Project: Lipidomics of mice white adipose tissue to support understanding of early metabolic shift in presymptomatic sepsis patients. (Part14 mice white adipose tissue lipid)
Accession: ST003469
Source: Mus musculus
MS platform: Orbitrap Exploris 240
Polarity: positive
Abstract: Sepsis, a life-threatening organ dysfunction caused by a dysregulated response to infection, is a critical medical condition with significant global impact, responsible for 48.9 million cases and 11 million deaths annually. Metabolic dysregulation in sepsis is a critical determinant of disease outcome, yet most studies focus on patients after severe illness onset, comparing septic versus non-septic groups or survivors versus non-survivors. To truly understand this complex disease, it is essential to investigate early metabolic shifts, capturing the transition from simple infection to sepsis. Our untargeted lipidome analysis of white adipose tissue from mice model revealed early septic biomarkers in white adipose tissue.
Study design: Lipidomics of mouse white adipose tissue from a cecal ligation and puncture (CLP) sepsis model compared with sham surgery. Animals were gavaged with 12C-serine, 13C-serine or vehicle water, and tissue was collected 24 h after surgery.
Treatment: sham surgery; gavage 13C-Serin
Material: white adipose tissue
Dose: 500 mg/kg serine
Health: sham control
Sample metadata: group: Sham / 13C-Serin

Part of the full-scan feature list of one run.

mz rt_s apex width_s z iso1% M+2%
1434.519 955 1.0e6 3 - - -
959.684 955 8.1e5 4 - - -
361.366 955 4.4e5 26 - - -
920.770 955 6.0e6 5 1 69 -
946.786 955 3.9e6 4 1 59 -
742.675 955 1.7e6 10 1 56 -
806.723 955 1.7e6 6 1 61 -
976.833 955 1.1e6 5 1 75 -
1002.850 955 6.5e5 3 - - -
832.739 956 4.8e6 5 1 53 21
728.659 956 1.3e6 10 1 56 -
925.727 956 1.2e6 3 - - -
951.743 956 8.4e5 3 - - -
941.700 956 7.0e5 3 1 82 -
988.833 956 4.3e5 3 - - -
811.678 956 4.1e5 3 - - -
978.848 957 2.2e6 4 1 66 -
888.800 957 1.4e6 5 1 64 23
837.694 957 1.3e6 5 1 56 -
965.836 957 9.1e5 4 - - -
967.714 957 5.0e5 5 - - -
853.668 957 6.4e5 3 1 54 23
705.583 958 3.6e6 7 1 46 13
862.776 958 1.2e6 5 2 112 -
862.269 958 5.7e5 3 - - -
295.957 958 3.7e5 9 - - -
863.710 959 3.9e6 5 1 58 17
901.805 959 1.1e6 5 - - -
879.684 959 2.1e6 5 1 62 26
721.552 959 7.8e5 7 1 40 -
288.922 959 5.4e5 9 - - -
889.726 960 3.1e6 4 1 63 20
905.699 960 1.8e6 4 1 62 28
1212.829 960 7.4e5 4 2 160 -
941.836 961 1.4e6 5 - - -
1350.371 962 1.6e6 4 1 120 -
953.758 962 9.2e5 5 1 66 26
969.731 962 5.9e5 4 1 78 41
1406.437 962 4.2e5 3 1 136 -
948.802 963 3.2e6 5 1 68 -
927.741 963 3.1e6 4 1 71 21
799.679 963 2.8e6 4 1 55 -
943.715 963 2.0e6 4 1 58 -
836.771 963 1.6e6 3 1 57 22
815.652 963 9.6e5 4 1 63 -
1004.864 963 7.9e5 5 1 73 32
990.847 963 4.5e5 4 1 81 -
976.832 963 4.3e5 4 - - -
850.784 963 4.3e6 3 1 58 18
978.848 963 3.1e6 4 1 62 28
964.833 963 1.8e6 4 1 80 -
910.786 963 1.1e6 5 1 66 -
768.708 963 1.0e6 6 1 53 -
824.767 963 6.0e5 3 1 45 -
1335.432 963 4.3e5 3 1 108 -
841.668 964 4.0e6 5 1 60 -
861.769 965 7.2e5 3 - - -
1452.475 965 2.2e6 3 1 136 -
920.703 965 7.7e5 2 - - -
936.686 965 6.1e5 2 - - -
900.280 966 1.9e6 3 - - -
901.278 966 1.7e6 3 - - -
1251.338 966 1.4e6 3 1 56 -
664.458 966 4.9e5 5 - - -
1063.302 967 4.6e6 3 - - -
573.488 967 1.0e6 3 - - -
1250.838 967 2.4e6 3 1 24 -
974.817 967 1.5e6 3 - - -
601.519 968 1.3e6 5 - - -
203.086 969 4.8e6 5 - - -
873.863 969 3.6e6 4 - - -
873.684 969 3.4e6 5 - - -
218.196 969 1.8e6 4 - - -
218.446 969 1.2e6 4 - - -
218.189 969 1.2e6 6 - - -
913.796 969 3.5e6 3 - - -
939.811 969 3.2e6 4 - - -
599.504 969 2.4e6 3 - - -
575.504 969 2.3e6 4 - - -
855.745 969 1.9e6 5 - - -
227.451 969 1.5e6 5 - - -
224.693 969 1.5e6 3 - - -
224.700 969 1.4e6 5 - - -
912.799 969 1.3e6 7 - - -
224.950 969 1.3e6 3 - - -
224.944 969 8.7e5 3 - - -
389.397 969 8.6e5 93 - - -
968.865 970 4.3e6 5 1 80 -
982.881 970 3.9e6 5 1 88 -
1072.306 970 1.4e6 3 - - -
896.772 971 4.2e6 3 1 70 -
949.806 971 2.6e6 5 - - -
978.849 972 1.5e6 3 1 51 -
1480.456 972 6.9e5 3 1 88 107
964.830 972 6.3e5 3 1 70 -
680.480 972 4.2e5 11 - - -
980.863 973 4.6e6 5 1 70 -
952.833 973 2.8e6 5 1 54 -
966.848 973 2.4e6 5 1 76 -
808.739 973 1.9e6 4 1 44 -
